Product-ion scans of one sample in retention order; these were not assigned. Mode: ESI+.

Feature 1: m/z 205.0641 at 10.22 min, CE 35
m/z	Relative
159.0496	978
187.9845	999

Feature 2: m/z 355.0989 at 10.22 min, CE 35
m/z	Relative
178.0775	183
239.2711	21
264.9717	25
267.1057	999
284.9196	173
308.9876	50
309.9170	97
313.3287	46
336.9808	62
339.0952	60

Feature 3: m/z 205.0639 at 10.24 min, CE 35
m/z	Relative
159.0448	908
188.0392	999

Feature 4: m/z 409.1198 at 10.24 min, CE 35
m/z	Relative
188.0712	27
205.0368	999
316.2007	20
319.0337	67
391.0357	65

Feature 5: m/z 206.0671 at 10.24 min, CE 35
m/z	Relative
159.1321	182
160.0542	884
188.1647	121
189.0880	999

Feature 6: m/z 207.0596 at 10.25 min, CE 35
m/z	Relative
159.0636	90
160.0788	94
161.0039	825
190.0742	999

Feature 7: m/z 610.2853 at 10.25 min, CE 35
m/z	Relative
174.1275	25
195.1118	135
224.1704	30
236.1572	69
365.2845	120
366.2411	45
368.1118	91
369.1478	28
397.2982	999
398.2825	276
434.3242	26
436.1735	151
437.2676	33
448.1932	992
449.1946	243
577.2879	250
578.3433	98
592.2130	33

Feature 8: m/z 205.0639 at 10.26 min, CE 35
m/z	Relative
159.0992	933
188.0253	999

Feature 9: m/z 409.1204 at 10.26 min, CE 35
m/z	Relative
159.0006	84
205.1721	713
230.1492	82
259.0615	309
259.9402	442
275.8783	89
317.1107	139
319.0009	293
321.8201	103
334.0265	162
362.8784	225
367.9591	157
373.1584	135
380.8483	163
391.0888	999
392.8428	159
393.9454	196
400.3625	131

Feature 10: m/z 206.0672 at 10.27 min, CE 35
m/z	Relative
159.0701	142
160.0280	837
188.0761	74
189.0737	999

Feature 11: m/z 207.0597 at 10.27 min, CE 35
m/z	Relative
133.1146	22
151.1116	38
159.0844	78
160.1084	64
161.0532	895
189.0162	68
190.0756	999

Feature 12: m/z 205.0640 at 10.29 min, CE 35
m/z	Relative
159.0487	901
188.0318	999

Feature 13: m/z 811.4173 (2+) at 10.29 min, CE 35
m/z	Relative
665.8406	61
666.5677	67
680.1061	478
681.0442	98
722.4130	75
723.0389	91
727.7072	54
736.5575	999
737.4661	175
788.0668	177
788.9510	48
793.1155	78
801.9756	55
1065.4353	78
1164.5590	160
1165.5728	90
1221.6145	56
1222.5848	47

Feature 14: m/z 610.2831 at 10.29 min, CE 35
m/z	Relative
192.1882	24
195.0839	151
224.0524	29
236.2150	80
365.2665	137
366.2475	44
368.2126	117
369.2098	33
397.2097	991
398.2472	234
434.2369	26
436.1729	144
437.2429	26
448.1862	999
449.2769	237
577.2690	244
578.3411	71
592.3482	28

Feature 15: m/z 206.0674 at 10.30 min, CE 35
m/z	Relative
159.0792	156
160.0609	830
187.9852	81
189.0400	999

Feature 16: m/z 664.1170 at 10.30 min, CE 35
m/z	Relative
232.1322	69
428.1251	36
524.0923	953
541.9743	999
649.0196	21

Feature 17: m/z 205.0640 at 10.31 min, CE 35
m/z	Relative
159.0439	963
188.0261	999

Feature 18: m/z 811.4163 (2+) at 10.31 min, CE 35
m/z	Relative
666.0456	124
680.1135	451
681.0991	69
722.6188	124
736.5574	999
737.5504	191
788.1075	174
789.0429	43
793.2206	76
793.9907	43
801.7272	70
994.4807	38
1065.4543	69
1164.5110	152
1165.5488	116
1166.5266	38
1221.6061	75
1222.6667	39

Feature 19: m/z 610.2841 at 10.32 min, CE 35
m/z	Relative
174.1555	22
195.0972	137
224.1388	26
236.1826	70
365.1780	100
366.1956	40
368.1531	107
397.2775	999
398.2348	256
434.2234	22
436.1982	140
437.2188	21
448.1823	945
449.2625	247
577.3111	215
578.3417	84
591.2648	21
592.2635	23

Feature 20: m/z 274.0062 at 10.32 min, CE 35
m/z	Relative
163.1470	149
174.9949	238
187.0524	113
212.0599	245
226.0947	448
228.0264	508
230.0815	430
231.8420	259
233.0060	323
238.0740	426
244.1703	217
246.1094	552
247.8691	117
250.8855	119
255.2700	452
256.1618	999
257.2542	212
258.8940	207

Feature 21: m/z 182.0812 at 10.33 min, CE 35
m/z	Relative
136.1691	260
141.0245	27
164.1880	35
165.0701	999

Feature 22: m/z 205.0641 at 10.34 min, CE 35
m/z	Relative
159.0627	958
188.0003	999

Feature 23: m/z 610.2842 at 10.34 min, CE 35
m/z	Relative
195.0589	111
236.1489	74
365.2416	103
366.3178	45
368.1495	96
397.2336	889
398.2320	229
434.2672	29
436.2189	121
437.2728	23
448.1959	999
449.2332	194
577.3163	200
578.3028	73
591.4020	23
592.2966	33

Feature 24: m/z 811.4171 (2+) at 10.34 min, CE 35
m/z	Relative
666.0338	131
679.8454	204
680.5252	289
722.6903	106
736.6038	999
737.5455	141
787.8726	90
788.5833	94
793.1632	62
794.0240	46
801.7193	61
1065.5148	66
1066.4923	40
1164.5449	136
1165.5649	94
1166.5439	37
1221.5189	62
1222.5349	40

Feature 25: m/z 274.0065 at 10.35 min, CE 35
m/z	Relative
94.9096	101
193.0710	115
201.1691	105
212.1123	210
217.2334	310
218.0889	242
227.8918	574
229.8248	477
231.1573	322
232.0074	125
233.0586	554
238.1223	308
243.8967	452
246.0645	438
256.1125	999
259.1150	198
262.1799	151
264.7356	192

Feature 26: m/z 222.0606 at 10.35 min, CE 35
m/z	Relative
113.0708	72
152.0790	439
169.0953	79
186.8557	999
204.0707	117
204.9865	115

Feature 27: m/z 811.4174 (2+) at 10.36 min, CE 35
m/z	Relative
666.0861	118
680.1266	476
681.0284	88
722.6996	130
728.0678	54
736.5770	999
737.4936	186
787.8500	95
788.5832	119
793.2181	73
793.9189	36
801.7035	65
994.4014	42
1065.4443	56
1066.6104	40
1164.5771	148
1165.5707	74
1221.5541	61

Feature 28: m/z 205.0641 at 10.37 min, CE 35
m/z	Relative
159.0126	955
188.0448	999

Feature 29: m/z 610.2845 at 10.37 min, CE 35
m/z	Relative
174.1451	26
195.0703	132
224.2085	34
236.2275	62
365.2324	114
366.3008	49
368.2945	100
397.2228	999
398.3007	287
435.4468	21
436.2037	151
437.2889	26
448.2054	974
449.1915	260
577.3343	216
578.3920	114
591.3099	27
592.4033	28

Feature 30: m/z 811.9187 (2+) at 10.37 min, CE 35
m/z	Relative
666.2632	124
666.9464	53
680.2310	378
681.0765	163
723.0394	138
728.1802	56
736.8667	999
737.6115	320
788.3900	152
789.1512	71
793.6974	107
802.3043	89
1065.5989	46
1066.5532	56
1164.5962	75
1165.6390	150
1166.6184	76
1222.6199	46

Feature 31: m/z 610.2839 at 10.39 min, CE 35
m/z	Relative
174.0999	26
195.1467	149
224.2153	26
236.2042	94
365.2058	105
366.2532	42
368.1721	102
369.2623	35
397.2400	899
398.2441	239
436.1484	128
437.1891	36
448.1805	999
449.2980	199
577.2798	241
578.3228	87
591.2352	22
592.2238	29

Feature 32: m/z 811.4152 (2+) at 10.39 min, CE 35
m/z	Relative
665.8394	75
666.5789	77
680.0975	485
681.0601	72
722.6675	116
728.1974	45
736.5899	999
737.5353	126
788.1641	192
793.2140	70
794.0971	46
801.8249	71
1065.4395	72
1066.4708	40
1164.5371	151
1165.5955	84
1221.6101	58
1222.5093	40

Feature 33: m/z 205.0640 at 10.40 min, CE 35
m/z	Relative
159.0488	929
187.9948	999

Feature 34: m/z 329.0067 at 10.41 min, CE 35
m/z	Relative
166.0475	252
174.9035	175
177.1302	62
187.1281	122
238.9491	72
250.9182	300
253.1161	681
268.9599	112
271.1553	66
282.9866	266
284.1553	71
285.0291	187
286.2072	155
287.9830	999
300.2005	65
301.1998	117
310.3857	181
311.1804	365

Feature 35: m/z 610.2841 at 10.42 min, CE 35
m/z	Relative
192.1376	25
195.1766	170
224.2404	33
236.2347	64
336.3381	36
365.1628	124
366.2410	51
368.2385	108
369.3180	27
380.3580	33
397.2017	999
398.2224	335
436.2305	145
448.1896	994
449.3013	269
577.2409	268
578.4132	102
592.3856	35

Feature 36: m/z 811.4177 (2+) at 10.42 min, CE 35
m/z	Relative
666.0818	145
679.8260	259
680.5128	290
722.6340	118
727.6762	43
736.5855	999
737.4792	183
787.8902	116
788.5976	115
793.1611	56
793.8669	42
801.7350	67
994.4695	45
1065.4624	76
1066.5204	38
1164.5331	156
1165.5955	96
1221.5372	62

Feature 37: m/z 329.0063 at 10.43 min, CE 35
m/z	Relative
166.1348	67
175.0778	93
187.1815	101
212.9940	115
224.9362	55
251.0244	328
252.9121	517
268.8300	64
283.1317	175
285.0294	231
286.1614	242
287.9686	999
293.1673	58
301.0480	104
305.7525	151
310.2448	124
311.1034	263
313.7504	101

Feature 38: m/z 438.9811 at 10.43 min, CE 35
m/z	Relative
304.9793	34
332.9043	76
376.9175	50
393.9511	157
394.9508	151
402.9315	108
420.8972	999

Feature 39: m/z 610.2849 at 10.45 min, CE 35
m/z	Relative
174.2002	24
195.0901	159
224.2615	24
236.1611	70
365.2443	115
366.3320	47
368.1759	112
397.2364	999
398.2424	230
413.2683	22
434.2955	38
436.1483	148
437.2374	31
448.1889	980
449.1927	218
577.2772	228
578.2944	84
592.2566	25

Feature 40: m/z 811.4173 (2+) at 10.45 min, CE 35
m/z	Relative
666.0992	124
679.8551	274
680.5721	291
722.6431	133
727.6287	51
736.5980	999
737.5128	206
788.1034	191
788.9805	40
793.2695	63
801.7173	79
994.5000	46
1065.5120	82
1066.5570	49
1164.5010	178
1165.5719	102
1221.6207	73
1222.5258	45

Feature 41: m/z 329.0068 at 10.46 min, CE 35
m/z	Relative
148.1046	43
175.0230	54
176.9708	38
213.1568	36
215.2481	35
251.1131	182
253.0317	332
266.8635	60
283.0329	156
285.1783	158
286.1677	225
288.0044	999
292.0612	34
293.0953	71
301.2389	38
305.8720	165
310.3152	47
311.0840	206

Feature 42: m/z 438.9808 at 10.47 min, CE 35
m/z	Relative
305.0605	36
314.9703	24
332.9200	75
377.0038	60
393.9725	86
395.0420	120
402.9111	103
420.9921	999

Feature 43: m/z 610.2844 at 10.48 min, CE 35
m/z	Relative
174.1474	34
195.1471	145
224.1823	33
236.1256	53
365.2527	123
366.3406	38
368.1993	100
369.2640	25
397.2165	989
398.2368	257
434.2421	29
436.2227	142
437.1854	30
448.2139	999
449.2109	236
577.2807	206
578.2977	91
592.2313	29

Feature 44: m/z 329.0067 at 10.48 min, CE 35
m/z	Relative
174.9212	87
176.9893	80
187.0211	139
230.7495	63
239.0820	84
249.1847	67
250.9699	168
252.9225	790
267.0403	75
268.8981	91
283.1028	134
284.1926	77
285.0907	168
286.1302	150
288.0475	999
305.9132	140
311.0712	266
319.1802	63

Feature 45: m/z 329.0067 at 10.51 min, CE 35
m/z	Relative
98.8820	41
166.1443	39
175.0235	154
187.2135	99
213.2331	51
224.8376	36
229.1499	46
250.9495	216
253.0140	508
267.0331	38
283.2237	188
284.8605	205
286.1059	160
287.9615	999
293.0382	120
306.8647	39
311.1844	129
320.0641	38

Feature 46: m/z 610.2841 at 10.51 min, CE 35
m/z	Relative
195.1140	175
196.1153	29
236.0819	62
348.1556	32
365.2371	121
368.1083	137
369.1682	31
397.2546	999
398.3577	337
434.2714	32
436.1429	154
437.2542	70
448.1484	976
449.2800	336
577.3063	208
578.3642	124
591.4979	40
592.3425	35

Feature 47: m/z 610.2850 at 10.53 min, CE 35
m/z	Relative
195.0953	145
224.2063	27
236.1070	64
365.2515	108
366.3945	52
368.2172	125
369.3284	29
397.2471	999
398.2619	239
434.4022	23
436.1804	154
437.1947	28
448.1890	940
449.2050	229
577.3491	233
578.3762	87
591.2002	22
592.3170	34

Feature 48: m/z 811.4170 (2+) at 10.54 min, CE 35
m/z	Relative
665.8282	107
666.5676	115
680.0347	782
681.0729	154
722.6516	227
736.3114	919
737.0310	999
787.8561	214
788.5873	204
793.1926	127
801.9249	93
994.4763	77
1065.4297	133
1066.5020	79
1164.5037	267
1165.5409	171
1221.5562	94
1222.5607	76

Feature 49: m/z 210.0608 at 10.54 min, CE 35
m/z	Relative
175.0500	60
192.8751	999

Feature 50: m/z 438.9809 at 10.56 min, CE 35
m/z	Relative
305.0378	36
315.0222	22
333.0990	68
376.9970	49
393.9498	160
394.9864	127
403.0247	106
420.8606	999

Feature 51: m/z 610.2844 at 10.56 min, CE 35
m/z	Relative
174.1411	24
195.0685	130
236.2287	76
365.2056	111
366.3089	41
368.2225	103
369.1987	22
397.2181	999
398.2066	301
434.2357	33
436.1907	124
437.2573	24
448.2353	919
449.2951	267
577.2701	211
578.3354	64
591.5494	32
592.3919	43

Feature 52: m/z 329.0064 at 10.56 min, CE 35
m/z	Relative
174.9816	95
180.9282	63
187.2406	129
212.9452	127
239.2741	78
250.9403	292
252.9555	687
267.2117	62
268.8239	82
283.2156	205
284.0787	120
285.1467	190
286.0741	206
287.9041	999
293.1096	255
305.3538	114
306.0703	76
310.9624	459

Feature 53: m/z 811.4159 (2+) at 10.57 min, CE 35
m/z	Relative
665.8010	118
666.5598	128
679.7984	376
680.5026	550
722.7277	227
728.2986	75
736.3486	829
737.0392	999
737.9002	96
787.8209	147
788.4654	176
793.1919	93
794.0657	100
801.8742	80
1065.4888	153
1164.4648	250
1165.5432	185
1221.6033	100

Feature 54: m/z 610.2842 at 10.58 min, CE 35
m/z	Relative
174.2050	27
195.0577	145
224.1540	31
236.2141	79
365.1932	95
366.2134	59
368.2153	115
369.1971	35
397.2100	999
398.2165	227
434.2189	31
436.2739	114
448.1828	955
449.2167	246
577.2818	177
578.3329	95
591.2804	28
592.3840	37

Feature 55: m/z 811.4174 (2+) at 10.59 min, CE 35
m/z	Relative
666.0917	145
680.0919	482
680.9346	85
722.4047	74
723.0595	83
736.5688	999
737.5305	154
787.9372	129
788.6886	98
793.5655	69
801.7308	88
1065.5021	82
1066.4335	45
1164.6030	166
1165.5168	98
1166.5906	38
1221.5668	58
1222.5767	40

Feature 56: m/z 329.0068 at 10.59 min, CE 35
m/z	Relative
99.0316	74
175.0163	75
187.1283	104
239.0452	109
250.9850	559
252.9570	835
255.0113	63
269.0162	157
272.8747	51
283.2100	170
284.7573	262
286.1068	275
287.9179	999
293.1342	374
301.0938	107
305.9927	184
311.2217	277
314.0191	75

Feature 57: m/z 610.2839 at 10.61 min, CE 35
m/z	Relative
174.1209	26
195.1072	160
224.1924	21
236.1431	69
365.1708	107
366.1815	45
368.1800	97
397.2249	973
398.2150	253
434.1819	28
436.1487	134
437.2243	26
448.1878	999
449.2519	230
577.2245	226
578.3428	74
591.2608	22
592.3246	28

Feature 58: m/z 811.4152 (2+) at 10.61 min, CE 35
m/z	Relative
666.0789	118
679.8486	279
680.5356	291
722.6024	137
723.4841	39
736.5826	999
737.4832	196
788.1269	205
789.0765	38
793.2238	81
794.0905	45
801.8679	49
1065.4568	82
1066.5488	44
1164.5500	171
1165.5265	105
1221.5349	64
1222.4951	49

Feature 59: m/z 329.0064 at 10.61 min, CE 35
m/z	Relative
174.8834	118
176.9778	61
180.9356	63
187.1398	64
213.1964	75
250.9872	397
253.0005	633
268.7995	66
283.0374	258
284.9617	209
286.0373	159
287.9772	999
293.0706	151
300.8766	70
305.7618	138
310.1776	144
311.0238	337
313.1221	60

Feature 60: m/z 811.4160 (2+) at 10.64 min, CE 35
m/z	Relative
666.1021	122
679.8405	284
680.4973	313
722.5925	140
727.7095	42
736.5842	999
737.4695	195
788.1111	198
789.1157	73
793.6440	81
801.7173	59
994.4667	50
1065.4984	71
1066.5133	44
1164.5188	175
1165.5575	105
1221.6620	72
1222.6311	42

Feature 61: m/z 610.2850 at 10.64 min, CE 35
m/z	Relative
174.2263	20
195.0728	148
236.0879	86
365.2672	109
366.2275	42
368.1270	108
369.2300	29
397.2759	995
398.2873	244
434.3408	23
436.2161	121
437.1595	27
448.1965	999
449.2764	234
577.3283	221
578.2996	94
591.4069	29
592.2685	37

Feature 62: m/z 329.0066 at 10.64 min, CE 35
m/z	Relative
175.0453	271
177.0329	175
187.0842	135
204.1186	121
232.8640	171
239.1928	264
250.9139	679
252.9092	992
269.0595	155
283.0853	541
283.9634	201
286.1996	330
288.0035	999
293.1146	137
299.1267	115
300.9273	213
305.7891	253
311.1995	348

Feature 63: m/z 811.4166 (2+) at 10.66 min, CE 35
m/z	Relative
665.8238	71
666.5512	158
680.0936	696
680.9567	120
722.6425	196
727.6597	79
736.3444	999
737.1132	806
787.8969	173
788.5370	187
793.1699	122
802.0716	80
994.5131	67
1065.4425	107
1066.5513	66
1164.5635	262
1165.6057	149
1221.6079	82

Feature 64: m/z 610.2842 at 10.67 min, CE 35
m/z	Relative
174.0659	29
195.1166	124
236.2488	75
365.2302	132
366.3334	34
368.1872	112
369.2976	22
397.2430	907
398.2024	226
434.2121	31
436.1989	120
448.2053	999
449.2122	226
577.2546	223
578.3340	95
591.2917	26
592.3348	32

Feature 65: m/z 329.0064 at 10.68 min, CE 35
m/z	Relative
174.9547	148
187.1286	149
239.2547	100
250.9113	305
253.0293	949
266.9264	78
269.1549	125
283.1167	325
285.0149	291
285.9379	209
286.7647	75
288.0114	999
293.1854	109
296.9964	71
298.9089	153
301.0090	116
306.0091	148
311.1020	362

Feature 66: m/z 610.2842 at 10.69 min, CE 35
m/z	Relative
195.0382	155
224.1683	28
236.1597	80
336.2328	25
365.2060	123
366.1888	43
368.2350	110
397.2379	962
398.2123	278
413.2157	25
434.2697	24
436.1688	111
437.2420	30
448.1923	999
449.1838	237
577.2972	217
578.3044	87
592.1858	35

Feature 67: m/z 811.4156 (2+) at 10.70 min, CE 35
m/z	Relative
666.0166	120
680.1042	485
681.0889	74
722.6636	129
727.6117	39
736.5708	999
737.5037	177
788.1380	162
789.0038	41
792.8327	41
793.5894	83
801.6620	66
1065.5162	69
1066.4890	42
1164.5697	145
1165.5992	98
1221.6416	62
1222.6067	31

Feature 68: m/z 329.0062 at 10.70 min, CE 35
m/z	Relative
99.0604	67
166.1075	66
175.0633	140
213.0945	70
234.9216	59
251.0022	222
252.9521	999
265.1672	58
283.0066	312
284.3404	107
285.0545	289
286.0469	275
287.0561	109
288.0322	634
293.1756	98
300.9109	89
310.8563	462
319.3214	89

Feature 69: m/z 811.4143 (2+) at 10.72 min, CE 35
m/z	Relative
666.1099	194
680.0624	665
681.0861	144
722.6807	182
727.7406	59
736.3410	840
737.0554	999
788.1604	269
793.1891	111
794.0507	57
801.7261	104
994.4524	70
1065.4585	114
1066.5428	57
1164.5424	216
1165.6023	130
1221.5967	109
1222.6326	66

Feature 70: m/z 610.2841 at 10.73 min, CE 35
m/z	Relative
174.1633	26
195.0524	163
236.2122	62
365.2040	118
366.3320	35
368.1819	131
380.2943	23
397.1839	995
398.2472	265
434.2874	36
436.1508	169
437.2515	26
448.1901	999
449.2455	255
577.2734	276
578.2357	103
591.2368	24
592.1658	27

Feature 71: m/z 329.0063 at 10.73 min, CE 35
m/z	Relative
138.1610	79
175.1125	262
177.0457	135
187.2091	187
213.2099	109
250.8934	455
252.9774	999
269.0421	188
283.0723	446
283.9965	108
285.0628	365
286.0598	356
287.1401	102
288.0150	630
293.0970	71
300.9744	171
306.0083	185
311.1516	525

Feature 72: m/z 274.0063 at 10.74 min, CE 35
m/z	Relative
185.1256	113
187.0457	87
202.1220	122
210.0452	131
211.0423	84
212.0701	466
228.1218	580
229.9970	623
231.1959	168
232.7984	517
241.1872	99
242.9794	183
243.9854	165
246.0258	645
248.0359	118
253.0915	187
256.1846	999
258.9990	360

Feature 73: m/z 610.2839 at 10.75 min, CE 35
m/z	Relative
174.2073	21
195.0771	131
196.1103	23
224.0921	20
236.1364	71
365.2242	119
366.2422	45
368.2005	114
369.1941	27
397.2230	999
398.3051	228
436.1711	137
437.2730	25
448.2062	881
449.2389	227
577.2943	232
578.3263	67
592.1939	25

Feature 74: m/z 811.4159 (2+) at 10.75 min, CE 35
m/z	Relative
666.0486	125
679.8691	301
680.5389	270
722.6164	140
727.6683	41
736.5764	999
737.5118	208
788.0845	195
788.9963	45
793.2581	79
801.6919	69
994.5412	38
1065.4783	61
1164.5297	174
1165.5682	102
1166.6355	36
1221.5645	69
1222.6315	44

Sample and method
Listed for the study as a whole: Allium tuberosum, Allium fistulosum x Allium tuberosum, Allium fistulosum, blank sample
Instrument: LTQ-FT (Thermo Fisher Scientific)
This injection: organism: Allium fistulosum x Allium tuberosum; cultivar: Nakamidori; tissue: leaf
Data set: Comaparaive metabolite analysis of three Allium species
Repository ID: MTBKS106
